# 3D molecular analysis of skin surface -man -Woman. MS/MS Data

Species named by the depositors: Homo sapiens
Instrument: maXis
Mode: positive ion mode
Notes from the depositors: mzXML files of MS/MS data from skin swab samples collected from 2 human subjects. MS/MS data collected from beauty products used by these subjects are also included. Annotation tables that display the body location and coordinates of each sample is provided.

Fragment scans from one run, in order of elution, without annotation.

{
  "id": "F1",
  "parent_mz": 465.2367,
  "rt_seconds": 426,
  "mzs": [463.3004, 450.2551, 449.2581, 427.2011, 385.2681, 383.2878, 369.3090, 297.2199, 288.1936, 284.2634, 272.2037, 270.1854, 269.1784, 258.1821, 253.1830, 251.1783, 251.1619, 128.9864],
  "intensities": [45, 44, 96, 46, 79, 48, 98, 66, 48, 49, 44, 51, 84, 52, 100, 52, 46, 45]
}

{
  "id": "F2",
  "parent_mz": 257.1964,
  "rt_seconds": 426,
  "mzs": [255.1761, 255.1348],
  "intensities": [77, 100]
}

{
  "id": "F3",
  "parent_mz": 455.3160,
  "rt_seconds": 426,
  "mzs": [453.2855, 452.2652, 419.2727, 373.3193, 371.2976, 370.3038, 369.2938, 352.3613, 305.8210, 199.0966, 126.0231],
  "intensities": [84, 62, 90, 52, 100, 74, 82, 90, 28, 80, 14]
}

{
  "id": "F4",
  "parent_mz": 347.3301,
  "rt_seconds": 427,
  "mzs": [345.1142, 345.0847, 307.2630, 286.2795, 286.2357, 259.2636, 257.1918, 256.1017, 235.8848, 197.2255, 192.9695, 187.1451, 153.1679, 151.0972, 133.0840, 112.9886],
  "intensities": [8, 10, 9, 12, 12, 16, 13, 13, 10, 13, 1, 7, 14, 100, 24, 13]
}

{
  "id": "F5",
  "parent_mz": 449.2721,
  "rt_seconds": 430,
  "mzs": [447.2794, 447.1089, 424.2040, 383.2095, 381.7192, 372.0054, 371.3040, 370.3018, 370.1772, 369.8087, 369.2972, 368.2389, 367.1837, 283.1807, 267.2433, 255.2427, 255.1187, 204.9358],
  "intensities": [2, 2, 2, 2, 2, 2, 4, 18, 2, 2, 100, 2, 2, 2, 2, 2, 3, 2]
}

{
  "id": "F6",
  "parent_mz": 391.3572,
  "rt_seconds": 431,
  "mzs": [389.2547, 389.1644, 353.3012, 347.3091, 330.3107, 329.2990, 285.2823, 262.0840, 241.2473, 197.2256, 195.1245, 189.0443, 177.1120, 167.0386, 149.0274, 133.0846, 117.1094, 107.0724],
  "intensities": [34, 25, 22, 28, 26, 25, 29, 25, 47, 26, 100, 26, 51, 31, 37, 49, 41, 35]
}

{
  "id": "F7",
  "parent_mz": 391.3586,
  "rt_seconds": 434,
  "mzs": [367.3610, 352.8372, 349.2771, 331.1751, 285.2668, 261.0765, 197.2169, 195.1408, 177.1063, 133.0879, 92.0239, 86.9335],
  "intensities": [42, 55, 86, 67, 56, 75, 44, 100, 77, 70, 8, 9]
}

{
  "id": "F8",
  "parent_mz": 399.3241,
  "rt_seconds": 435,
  "mzs": [397.3311, 397.1956, 395.4534, 379.2080, 379.1809, 361.1803, 345.1619, 339.2436, 327.1898, 311.1075, 297.3142, 296.2893, 287.1416, 271.1440, 265.9275, 213.0581, 204.0281],
  "intensities": [51, 24, 33, 20, 49, 62, 64, 71, 75, 42, 69, 55, 89, 76, 82, 100, 45]
}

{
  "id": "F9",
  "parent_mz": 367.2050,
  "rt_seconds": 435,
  "mzs": [365.1905, 350.3339, 198.0616, 170.0008, 142.9395],
  "intensities": [71, 59, 62, 79, 100]
}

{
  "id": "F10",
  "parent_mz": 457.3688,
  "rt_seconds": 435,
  "mzs": [455.4201, 455.3165, 455.2820, 455.2226, 455.1928, 416.2667, 413.1752, 398.8355, 395.1567, 367.1932, 354.3673, 353.3641, 353.1100, 352.3556, 269.2733, 211.9298, 133.9869, 127.1085],
  "intensities": [47, 17, 23, 16, 15, 18, 17, 13, 18, 11, 18, 69, 19, 100, 31, 19, 18, 15]
}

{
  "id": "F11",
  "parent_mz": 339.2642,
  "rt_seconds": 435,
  "mzs": [337.7025, 337.2347, 337.1105, 336.8913, 319.2739, 299.0079, 295.1021, 271.0621, 205.7682],
  "intensities": [70, 24, 81, 80, 80, 100, 46, 20, 9]
}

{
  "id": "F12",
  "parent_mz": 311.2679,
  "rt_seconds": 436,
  "mzs": [309.1316, 267.1813, 249.1068, 221.9188],
  "intensities": [83, 74, 83, 100]
}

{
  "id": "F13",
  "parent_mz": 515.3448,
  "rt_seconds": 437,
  "mzs": [515.3511, 437.3741, 437.2517, 436.3712, 435.3686, 435.2736, 411.3250, 391.3468, 308.2260, 285.2756, 241.2517, 240.1569, 239.1519, 221.1340, 197.2289, 177.1131, 141.1641, 133.0862],
  "intensities": [4, 3, 2, 22, 100, 2, 2, 3, 3, 4, 5, 6, 21, 3, 5, 4, 3, 12]
}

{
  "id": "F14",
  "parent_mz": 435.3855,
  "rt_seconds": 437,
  "mzs": [433.7971, 433.2979, 433.2067, 430.7071, 429.5064, 415.2646, 391.3454, 369.1899, 368.1890, 367.1877, 366.2788, 347.2980, 286.2859, 285.2839, 239.1501, 177.1104, 136.9161, 133.0844],
  "intensities": [82, 38, 41, 25, 24, 33, 36, 59, 53, 60, 47, 41, 55, 61, 100, 44, 60, 51]
}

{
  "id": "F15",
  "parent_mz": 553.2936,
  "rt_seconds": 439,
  "mzs": [551.3524, 538.5966, 518.3129, 515.2734, 482.8151, 326.2728, 315.2340, 297.2035, 290.2071, 289.2012, 271.1892, 267.1586, 253.1819, 251.1662, 239.1348, 230.9904, 201.9984, 189.0479],
  "intensities": [32, 37, 30, 34, 46, 33, 29, 55, 32, 48, 95, 32, 100, 31, 32, 29, 32, 38]
}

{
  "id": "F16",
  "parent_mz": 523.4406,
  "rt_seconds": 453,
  "mzs": [521.3158, 508.0097, 503.1692, 457.3557, 440.0604, 435.1990, 330.2995, 329.3094, 327.2053, 285.2786, 265.1753, 229.0769, 197.2272, 177.1116, 175.0997, 174.1033, 158.9713, 113.1323],
  "intensities": [44, 40, 39, 76, 40, 44, 38, 44, 86, 100, 36, 39, 78, 74, 39, 36, 38, 49]
}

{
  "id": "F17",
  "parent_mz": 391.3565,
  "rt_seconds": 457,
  "mzs": [347.3321, 329.3065, 325.2688, 303.2968, 285.2715, 241.2474, 197.2235, 197.1251, 196.1204, 195.1237, 177.1123, 167.0310, 151.0977, 148.9741, 134.0885, 133.0885, 127.1514, 125.1291],
  "intensities": [26, 19, 48, 21, 32, 21, 20, 21, 21, 100, 29, 21, 36, 18, 17, 35, 26, 20]
}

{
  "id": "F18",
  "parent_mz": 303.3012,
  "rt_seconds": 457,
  "mzs": [301.1209, 289.9609, 285.2674, 284.3071, 228.1181, 197.2341, 141.1532, 127.1514, 108.0713, 107.0908, 107.0716, 100.9073],
  "intensities": [61, 28, 38, 37, 37, 52, 46, 71, 31, 75, 100, 7]
}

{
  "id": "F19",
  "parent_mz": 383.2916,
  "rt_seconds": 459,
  "mzs": [381.2964, 381.1951, 380.2439, 379.6816, 371.2426, 367.3541, 365.7809, 364.1464, 357.3820, 350.2713, 344.2317, 343.2209, 313.2067, 300.2104, 257.9712, 255.1381, 247.1141, 128.9525],
  "intensities": [100, 8, 5, 5, 16, 18, 12, 15, 10, 17, 15, 16, 16, 7, 15, 13, 12, 14]
}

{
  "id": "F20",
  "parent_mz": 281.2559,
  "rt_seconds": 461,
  "mzs": [253.1619, 251.0832, 241.0311, 240.0529, 212.9887, 212.9684, 212.8581, 177.0563, 147.9873],
  "intensities": [55, 84, 84, 100, 25, 77, 50, 93, 84]
}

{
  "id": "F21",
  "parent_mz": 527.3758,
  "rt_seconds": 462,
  "mzs": [525.8356, 525.3237, 525.2883, 524.9917, 524.8250, 524.6652, 524.3736, 524.3283, 490.5261, 469.2146, 456.8972, 441.2136, 425.1965, 388.8544, 340.0580, 325.2318, 323.8661, 178.1062],
  "intensities": [43, 87, 53, 29, 86, 31, 24, 100, 31, 36, 25, 25, 26, 25, 23, 28, 24, 24]
}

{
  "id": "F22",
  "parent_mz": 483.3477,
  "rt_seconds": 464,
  "mzs": [481.8048, 481.2870, 481.2788, 481.2622, 480.7975, 480.3081, 467.3932, 446.1924, 439.6978, 405.2060, 402.2086, 332.9556, 281.2142, 279.2171, 226.9504, 218.9238, 133.1018, 121.0630],
  "intensities": [37, 53, 56, 100, 41, 70, 37, 35, 41, 61, 34, 35, 63, 43, 49, 37, 51, 38]
}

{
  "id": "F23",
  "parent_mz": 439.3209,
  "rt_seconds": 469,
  "mzs": [437.3770, 437.3022, 437.2318, 437.1566, 436.1172, 419.2928, 416.2672, 403.8223, 399.2096, 374.1884, 371.1541, 295.1879, 285.8218, 162.9089],
  "intensities": [52, 71, 100, 38, 45, 44, 62, 29, 43, 73, 35, 66, 52, 55]
}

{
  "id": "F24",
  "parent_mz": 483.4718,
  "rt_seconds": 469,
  "mzs": [481.4905, 481.3159, 481.2570, 480.8010, 443.2637, 418.1203, 414.2683, 405.1868, 397.1768, 381.3912, 380.3886, 369.8367, 347.7991, 310.9780, 240.2408, 239.2366, 216.0893, 135.0046],
  "intensities": [10, 18, 40, 11, 13, 12, 11, 16, 13, 14, 100, 13, 13, 11, 12, 19, 11, 12]
}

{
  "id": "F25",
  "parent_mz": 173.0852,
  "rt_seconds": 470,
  "mzs": [132.1052, 129.1152, 125.1357, 116.0631],
  "intensities": [100, 61, 47, 59]
}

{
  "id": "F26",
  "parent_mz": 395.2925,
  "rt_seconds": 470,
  "mzs": [393.2816, 393.2096, 372.2045, 367.1977, 362.1898, 356.1868, 354.2144, 354.1888, 349.1810, 316.1678, 314.1774, 313.1662, 295.1881, 283.1240, 215.0524, 173.0054, 155.0228, 154.0211],
  "intensities": [43, 100, 58, 42, 82, 65, 74, 65, 43, 51, 69, 53, 70, 45, 66, 51, 61, 57]
}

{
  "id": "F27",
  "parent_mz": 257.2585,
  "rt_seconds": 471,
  "mzs": [237.2283, 219.2214, 217.1407, 215.9198, 198.0032, 196.0956, 189.0362, 173.1781, 173.1546, 159.1422, 149.1344, 145.1067, 135.1134, 115.0750, 109.0996, 93.0807],
  "intensities": [84, 71, 79, 53, 86, 69, 64, 28, 71, 100, 74, 86, 76, 83, 79, 100]
}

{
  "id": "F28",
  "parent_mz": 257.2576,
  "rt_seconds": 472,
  "mzs": [255.2428, 255.1665, 235.8971, 214.1430, 187.0553, 149.1295, 131.1055],
  "intensities": [100, 62, 80, 82, 33, 35, 85]
}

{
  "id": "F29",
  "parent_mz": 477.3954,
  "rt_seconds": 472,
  "mzs": [477.3905, 475.1897, 412.2421, 411.3090, 363.1749, 339.2514, 305.0629, 289.0907, 284.2674, 283.2614, 282.8026, 281.8799, 251.1777, 221.1995, 197.0384, 177.1198, 170.0971, 150.9793],
  "intensities": [12, 13, 15, 41, 10, 10, 20, 13, 47, 100, 13, 10, 16, 13, 11, 19, 18, 14]
}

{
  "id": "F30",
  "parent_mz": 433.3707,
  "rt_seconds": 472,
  "mzs": [415.2328, 395.2143, 375.2014, 351.2660, 345.9760, 331.9799, 331.1756, 284.2717, 283.8140, 283.2628, 269.1921, 239.1597, 229.1257, 227.9527, 226.9685, 192.9378, 177.1172, 158.9690],
  "intensities": [8, 9, 8, 10, 7, 13, 6, 23, 4, 100, 10, 9, 8, 8, 3, 9, 11, 13]
}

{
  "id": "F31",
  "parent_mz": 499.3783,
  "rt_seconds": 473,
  "mzs": [497.3512, 497.2974, 496.8829, 496.8386, 496.8075, 496.3334, 467.3007, 466.3054, 449.3920, 412.3023, 388.8542, 370.7860, 339.2511, 275.0371, 226.9466, 172.0539, 131.0302, 111.1225],
  "intensities": [100, 64, 33, 73, 75, 59, 73, 45, 48, 31, 60, 33, 52, 69, 25, 60, 41, 28]
}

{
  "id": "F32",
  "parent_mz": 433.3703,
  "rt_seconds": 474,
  "mzs": [433.3665, 431.3848, 431.2567, 388.8463, 362.9168, 349.8539, 348.8275, 321.6926, 320.2561, 284.2597, 283.3246, 283.2628, 252.8768, 226.9552, 214.9851, 194.9825, 180.9639],
  "intensities": [16, 54, 15, 33, 28, 32, 36, 10, 44, 27, 47, 100, 29, 72, 33, 41, 26]
}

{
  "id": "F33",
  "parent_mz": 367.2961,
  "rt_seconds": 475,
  "mzs": [365.2775, 365.1832, 365.1338, 325.1993, 324.3245, 301.8774, 295.3177, 179.8949, 170.9674, 164.8650],
  "intensities": [65, 100, 46, 68, 38, 22, 9, 32, 68, 8]
}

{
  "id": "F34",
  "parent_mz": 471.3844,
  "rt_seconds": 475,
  "mzs": [431.2527, 428.9255, 405.1707, 402.9110, 387.1651, 382.8318, 292.8917, 288.9214, 270.9749, 265.9666],
  "intensities": [61, 50, 56, 62, 60, 56, 22, 64, 100, 50]
}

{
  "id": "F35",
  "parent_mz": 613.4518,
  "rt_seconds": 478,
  "mzs": [611.9498, 611.0723, 598.9268, 584.3710, 478.9959, 459.2686, 455.2650, 381.2914, 354.3037, 331.2076, 311.2970, 305.1632, 268.9632, 243.1202, 219.2063, 210.1090, 184.0980, 127.0367],
  "intensities": [71, 84, 82, 98, 71, 73, 84, 67, 63, 71, 70, 70, 73, 65, 65, 84, 100, 78]
}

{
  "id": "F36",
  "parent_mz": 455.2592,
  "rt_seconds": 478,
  "mzs": [453.5262, 453.3101, 452.5310, 452.2136, 451.5073, 449.0965, 448.9869, 419.8384, 414.8390, 407.1913, 383.8170, 376.2846, 371.1690, 352.3515, 309.2852, 142.9365, 133.0856, 125.9336],
  "intensities": [36, 59, 27, 40, 15, 17, 28, 25, 41, 40, 40, 57, 35, 42, 34, 100, 33, 40]
}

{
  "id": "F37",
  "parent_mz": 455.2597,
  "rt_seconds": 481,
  "mzs": [453.3202, 453.3107, 453.2932, 453.2171, 452.8030, 452.3093, 425.3685, 422.7668, 421.7651, 411.2163, 388.8698, 341.1190, 304.8541, 299.1560, 267.2725, 227.2231, 143.0289, 142.9396],
  "intensities": [46, 40, 48, 29, 100, 93, 27, 50, 53, 35, 46, 37, 41, 47, 31, 42, 38, 37]
}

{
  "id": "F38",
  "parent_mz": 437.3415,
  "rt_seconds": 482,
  "mzs": [435.2323, 435.1742, 435.1078, 415.2527, 410.6959, 406.1964, 399.2173, 381.2838, 377.1691, 361.8070, 317.9103, 314.8068, 267.7964, 263.0768, 252.8704],
  "intensities": [95, 60, 40, 69, 78, 75, 65, 55, 82, 22, 100, 9, 40, 47, 76]
}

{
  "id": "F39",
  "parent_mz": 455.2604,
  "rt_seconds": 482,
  "mzs": [453.2721, 453.2446, 452.8232, 451.2031, 450.4385, 429.7664, 421.7936, 421.2993, 421.2686, 413.2845, 406.3007, 388.9169, 381.3304, 371.1844, 370.1923, 329.0568, 303.1057, 134.9999],
  "intensities": [88, 51, 57, 71, 45, 58, 78, 89, 100, 54, 65, 55, 57, 40, 66, 71, 75, 57]
}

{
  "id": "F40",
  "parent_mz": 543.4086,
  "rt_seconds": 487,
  "mzs": [541.3687, 540.3564, 507.7853, 499.2714, 499.0002, 426.8261, 407.1591, 378.2863, 371.9551, 365.0992, 364.2671, 270.9790, 269.8645, 224.9672, 219.9728, 186.9217, 158.9737, 130.0662],
  "intensities": [100, 11, 11, 11, 15, 10, 15, 11, 12, 12, 11, 26, 11, 10, 10, 11, 21, 12]
}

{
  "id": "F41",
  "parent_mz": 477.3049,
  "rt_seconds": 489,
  "mzs": [475.2427, 474.3521, 404.6656, 400.4342, 400.3307, 399.3362, 398.3343, 397.8189, 397.4050, 397.3290, 381.3262, 381.2912, 379.3124, 361.2241, 356.7983, 345.0988, 344.9399, 270.9834],
  "intensities": [4, 2, 2, 2, 2, 10, 25, 1, 2, 100, 3, 2, 2, 2, 3, 2, 2, 3]
}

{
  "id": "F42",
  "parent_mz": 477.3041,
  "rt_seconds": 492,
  "mzs": [474.8032, 474.3524, 456.2846, 446.7638, 434.3195, 433.8221, 408.1797, 399.3166, 398.3305, 398.2240, 397.3301, 396.4749, 340.7845, 297.1359, 270.9770, 204.0736, 177.1143, 171.1338],
  "intensities": [10, 5, 10, 10, 10, 6, 5, 8, 34, 7, 100, 7, 5, 7, 8, 6, 7, 13]
}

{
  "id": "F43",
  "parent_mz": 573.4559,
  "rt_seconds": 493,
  "mzs": [571.4187, 571.2557, 570.4283, 570.3248, 561.6336, 539.3767, 530.8575, 444.3527, 349.1801, 345.2614, 302.2366, 265.9727, 253.1518, 228.1986, 227.1988, 199.1241, 171.1362, 111.0427],
  "intensities": [86, 41, 62, 38, 64, 42, 44, 47, 44, 40, 51, 43, 59, 43, 100, 55, 64, 42]
}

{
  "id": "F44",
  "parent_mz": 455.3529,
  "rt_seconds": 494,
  "mzs": [453.3101, 453.2577, 453.2108, 421.2744, 408.8146, 376.3510, 375.3464, 373.1723, 357.0839, 348.9682, 320.8576, 313.3108, 281.2016, 151.0963, 144.0728, 133.0855, 125.9982, 102.0695],
  "intensities": [55, 44, 35, 43, 45, 46, 100, 37, 47, 35, 33, 46, 53, 91, 60, 55, 51, 41]
}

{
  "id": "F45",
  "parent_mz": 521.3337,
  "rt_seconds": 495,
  "mzs": [518.3480, 518.3163, 508.7758, 498.9283, 455.4383, 455.2453, 443.3559, 442.4125, 442.3565, 441.3552, 361.0233, 324.8900, 317.9025, 309.1902, 243.2190, 188.9862, 184.8868, 162.9034],
  "intensities": [4, 4, 4, 5, 4, 5, 12, 4, 56, 100, 4, 4, 6, 4, 6, 4, 4, 4]
}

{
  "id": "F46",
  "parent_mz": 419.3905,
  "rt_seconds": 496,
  "mzs": [417.2608, 417.1958, 384.1904, 357.3391, 353.2961, 352.9185, 349.1796, 344.8063, 312.2940, 294.9442, 269.2807, 226.9526, 219.2117, 216.9229, 216.8995, 196.1227, 195.1264, 177.1156],
  "intensities": [77, 100, 90, 78, 35, 57, 60, 83, 68, 67, 85, 73, 37, 80, 70, 68, 70, 70]
}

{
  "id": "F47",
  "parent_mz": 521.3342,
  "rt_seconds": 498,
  "mzs": [519.6207, 519.4583, 518.9958, 518.8537, 518.3841, 518.3343, 480.4853, 443.3594, 442.3597, 441.3560, 409.9775, 388.8570, 381.2401, 353.3004, 309.2706, 211.2435, 210.1114, 196.8841],
  "intensities": [4, 5, 6, 4, 6, 4, 4, 5, 28, 100, 4, 4, 4, 4, 5, 4, 6, 4]
}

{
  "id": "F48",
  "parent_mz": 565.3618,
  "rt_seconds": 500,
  "mzs": [563.4075, 563.3508, 563.3027, 550.3551, 532.8669, 524.0123, 497.1746, 488.3952, 486.3846, 485.6763, 485.3799, 485.2599, 444.8516, 363.9212, 363.1662, 171.1413, 158.9671, 135.0042],
  "intensities": [5, 5, 5, 6, 7, 6, 4, 6, 37, 5, 100, 5, 6, 5, 6, 6, 5, 7]
}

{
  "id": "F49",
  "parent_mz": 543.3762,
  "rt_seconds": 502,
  "mzs": [541.3279, 540.3584, 538.9280, 523.9848, 519.2952, 512.2463, 464.4025, 463.3991, 405.8467, 358.1446, 357.3264, 269.9981, 239.1497, 221.1337, 184.8886, 177.1140, 151.0938, 133.0860],
  "intensities": [14, 13, 20, 16, 14, 19, 23, 100, 15, 13, 13, 13, 13, 14, 15, 16, 14, 20]
}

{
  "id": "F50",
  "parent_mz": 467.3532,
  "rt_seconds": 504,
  "mzs": [465.3046, 465.1578, 463.0405, 462.4327, 461.7270, 460.1551, 453.9068, 431.2557, 381.1393, 337.8884, 295.3204, 287.1714, 250.1783, 227.1986, 226.9587, 226.0125, 202.9747, 201.1477],
  "intensities": [61, 54, 37, 15, 100, 28, 67, 61, 66, 82, 76, 48, 79, 79, 55, 72, 66, 73]
}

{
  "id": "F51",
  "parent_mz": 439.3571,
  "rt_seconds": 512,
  "mzs": [437.7382, 437.3352, 437.2369, 406.7052, 400.1753, 397.2989, 357.1365, 323.2248, 255.2390, 142.9383, 137.0922],
  "intensities": [39, 31, 100, 18, 13, 24, 21, 17, 21, 31, 6]
}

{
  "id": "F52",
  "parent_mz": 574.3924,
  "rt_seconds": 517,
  "mzs": [572.8298, 572.4043, 572.3550, 571.4075, 570.4940, 570.4034, 566.5092, 563.3590, 540.3373, 538.2903, 537.7735, 535.1099, 441.8766, 437.8707, 436.8388, 262.9115, 227.2053, 220.9353],
  "intensities": [18, 19, 10, 100, 12, 15, 15, 12, 14, 12, 12, 11, 11, 13, 11, 13, 14, 25]
}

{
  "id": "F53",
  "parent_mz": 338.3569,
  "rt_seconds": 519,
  "mzs": [336.0768, 323.3210, 321.3158, 321.0283, 304.3047, 303.3017, 291.0686, 282.2866, 268.2615, 253.1420, 226.2219, 223.2066, 221.2194, 211.1365, 193.1942, 170.1510, 137.1300, 135.0065],
  "intensities": [20, 22, 64, 24, 24, 49, 19, 17, 100, 29, 23, 23, 21, 33, 23, 55, 32, 31]
}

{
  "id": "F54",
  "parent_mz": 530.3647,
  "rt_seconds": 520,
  "mzs": [528.6957, 527.2967, 527.1733, 521.8375, 519.3544, 496.3366, 488.3020, 425.2610, 396.9261, 395.9436, 373.1490, 362.9237, 354.8989, 329.1573, 273.0899, 227.1987, 191.0653, 126.0518],
  "intensities": [49, 100, 63, 66, 46, 50, 54, 50, 55, 49, 48, 46, 52, 54, 48, 56, 51, 48]
}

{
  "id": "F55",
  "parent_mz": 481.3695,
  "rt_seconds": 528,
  "mzs": [479.8147, 478.2366, 447.2556, 443.2755, 439.2591, 439.1256, 373.0340, 366.9033, 345.2430, 344.9177, 343.1316, 341.9017, 333.1330, 307.1787, 289.0123, 240.2250, 220.9358, 145.0225],
  "intensities": [71, 73, 64, 64, 45, 44, 65, 44, 78, 64, 86, 82, 95, 51, 69, 69, 82, 100]
}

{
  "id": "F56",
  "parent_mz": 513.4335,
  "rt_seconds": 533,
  "mzs": [511.3838, 511.3116, 510.8398, 510.3358, 493.2737, 488.3150, 430.8509, 410.4257, 408.4160, 381.3218, 380.9761, 374.8842, 317.9132, 311.9356, 306.8925, 258.9458, 243.1198, 226.9486],
  "intensities": [48, 48, 39, 73, 57, 54, 49, 37, 66, 39, 57, 44, 40, 53, 45, 44, 42, 100]
}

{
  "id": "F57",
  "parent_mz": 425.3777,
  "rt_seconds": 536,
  "mzs": [423.1873, 375.1501, 359.2487, 359.2223, 356.9107, 325.3313, 324.3459, 324.3227, 288.9245, 271.8976, 243.1663, 226.9528, 220.9296, 171.1361, 142.9358],
  "intensities": [36, 38, 44, 57, 43, 44, 38, 42, 100, 38, 45, 54, 53, 21, 47]
}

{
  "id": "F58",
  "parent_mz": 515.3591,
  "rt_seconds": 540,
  "mzs": [513.5208, 513.4106, 513.3362, 503.4428, 477.1155, 470.0357, 450.3375, 449.1939, 447.9958, 446.9825, 380.1594, 353.8721, 314.9079, 289.9838, 270.0226, 243.9851, 227.0049, 107.9904],
  "intensities": [89, 100, 58, 68, 96, 56, 63, 65, 58, 67, 71, 56, 65, 57, 57, 62, 54, 63]
}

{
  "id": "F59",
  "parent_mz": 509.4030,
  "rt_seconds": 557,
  "mzs": [507.8110, 507.4558, 507.3291, 507.2204, 476.8016, 476.3108, 409.4207, 408.4393, 374.9833, 336.2401, 303.8078, 239.0813, 230.1102, 227.0480, 211.2082, 205.0743, 194.9065, 134.9969],
  "intensities": [30, 29, 100, 23, 40, 24, 21, 30, 23, 30, 27, 20, 24, 26, 31, 21, 23, 30]
}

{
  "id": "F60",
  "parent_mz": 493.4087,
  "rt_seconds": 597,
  "mzs": [491.3640, 491.2935, 491.1347, 490.2753, 446.1804, 437.7855, 428.2178, 424.1310, 395.1618, 375.2097, 357.1418, 355.9547, 313.0771, 289.9345, 288.9227, 270.9685, 259.1141, 199.0976],
  "intensities": [68, 52, 70, 75, 59, 100, 82, 70, 86, 98, 82, 66, 80, 73, 54, 64, 62, 98]
}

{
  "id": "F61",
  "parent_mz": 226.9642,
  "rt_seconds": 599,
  "mzs": [225.1001, 212.1226, 208.8780, 197.1011, 185.1106, 183.0940, 174.1337, 160.9658, 159.9702, 158.9662, 158.0209, 148.0854, 147.9571, 127.0023, 100.9544, 90.9784],
  "intensities": [31, 42, 21, 22, 34, 24, 26, 26, 37, 100, 29, 11, 29, 32, 35, 30]
}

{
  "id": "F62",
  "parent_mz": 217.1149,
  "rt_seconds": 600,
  "mzs": [201.1498, 149.0022],
  "intensities": [93, 100]
}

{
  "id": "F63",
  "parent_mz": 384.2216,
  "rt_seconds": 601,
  "mzs": [382.2481, 382.2042, 381.6909, 381.1921, 376.7960, 366.2112, 364.1437, 355.3362, 341.2419, 316.1018, 300.1393, 299.0682, 295.1972, 262.1253, 233.0686, 214.9146, 213.1034, 131.0591],
  "intensities": [51, 77, 94, 100, 49, 47, 59, 51, 47, 48, 47, 47, 71, 48, 66, 69, 57, 56]
}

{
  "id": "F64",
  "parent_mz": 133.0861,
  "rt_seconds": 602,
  "mzs": [127.9526, 125.9842, 124.9835, 122.0845, 121.0906, 119.8982, 116.9708, 116.0645, 113.9696, 107.0841, 97.9919, 92.9495],
  "intensities": [66, 48, 72, 82, 51, 44, 88, 56, 100, 75, 64, 57]
}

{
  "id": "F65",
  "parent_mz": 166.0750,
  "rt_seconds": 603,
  "mzs": [156.0139, 154.0914, 150.0457, 145.0911, 144.0600, 143.9956, 138.1331, 138.0092, 125.9855, 123.0734, 123.0403, 121.0620, 120.0775, 120.0623, 113.0892, 105.0349, 102.0468, 100.0556],
  "intensities": [11, 10, 9, 11, 9, 11, 10, 14, 18, 10, 10, 15, 20, 100, 9, 9, 9, 11]
}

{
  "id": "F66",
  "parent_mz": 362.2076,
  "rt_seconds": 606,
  "mzs": [360.2253, 343.3183, 339.2243, 335.1065, 329.2069, 321.2701, 317.1962, 315.1973, 307.0905, 303.2983, 277.0820, 247.1657, 216.9225, 215.0891, 203.0479, 183.0917, 120.0596, 120.0051],
  "intensities": [64, 64, 66, 87, 71, 66, 62, 74, 69, 64, 66, 98, 62, 84, 67, 64, 72, 100]
}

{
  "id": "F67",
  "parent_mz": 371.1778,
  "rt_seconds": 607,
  "mzs": [369.4294, 369.3839, 369.2985, 369.1799, 368.4251, 368.2599, 348.1573, 340.1920, 324.3308, 311.1166, 310.1944, 287.2652, 268.2640, 220.9350, 208.2205, 148.9416, 144.0771, 133.0851],
  "intensities": [69, 38, 95, 27, 100, 11, 12, 14, 22, 13, 17, 11, 26, 16, 11, 13, 17, 13]
}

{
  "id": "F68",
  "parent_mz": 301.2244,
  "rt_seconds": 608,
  "mzs": [299.3503, 299.3124, 299.2212, 299.1961, 299.1904, 299.1780, 299.1093, 283.2758, 282.2788, 275.2036, 270.9852, 263.2075, 240.2330, 199.0613, 177.1582],
  "intensities": [49, 53, 52, 78, 18, 100, 34, 33, 42, 46, 42, 38, 40, 54, 34]
}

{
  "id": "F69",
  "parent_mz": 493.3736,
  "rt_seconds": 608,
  "mzs": [491.4138, 491.3132, 490.3331, 490.0159, 463.2440, 454.2101, 428.1154, 365.0971, 358.1544, 357.9210, 350.2394, 340.1803, 311.1301, 309.0840, 226.9428, 189.0402, 171.0339, 133.1009],
  "intensities": [51, 100, 40, 81, 51, 44, 39, 56, 51, 51, 62, 72, 38, 51, 47, 46, 45, 40]
}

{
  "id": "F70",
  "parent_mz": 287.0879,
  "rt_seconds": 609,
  "mzs": [285.3333, 284.3282, 227.0508, 221.0382, 218.9224, 217.0922, 215.0479, 184.1618],
  "intensities": [34, 100, 29, 35, 50, 43, 36, 37]
}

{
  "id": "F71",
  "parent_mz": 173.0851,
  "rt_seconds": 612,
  "mzs": [145.0889, 131.0818],
  "intensities": [93, 100]
}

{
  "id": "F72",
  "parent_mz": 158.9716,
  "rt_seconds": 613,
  "mzs": [146.0826, 145.0791, 131.0543, 91.0525],
  "intensities": [75, 61, 71, 100]
}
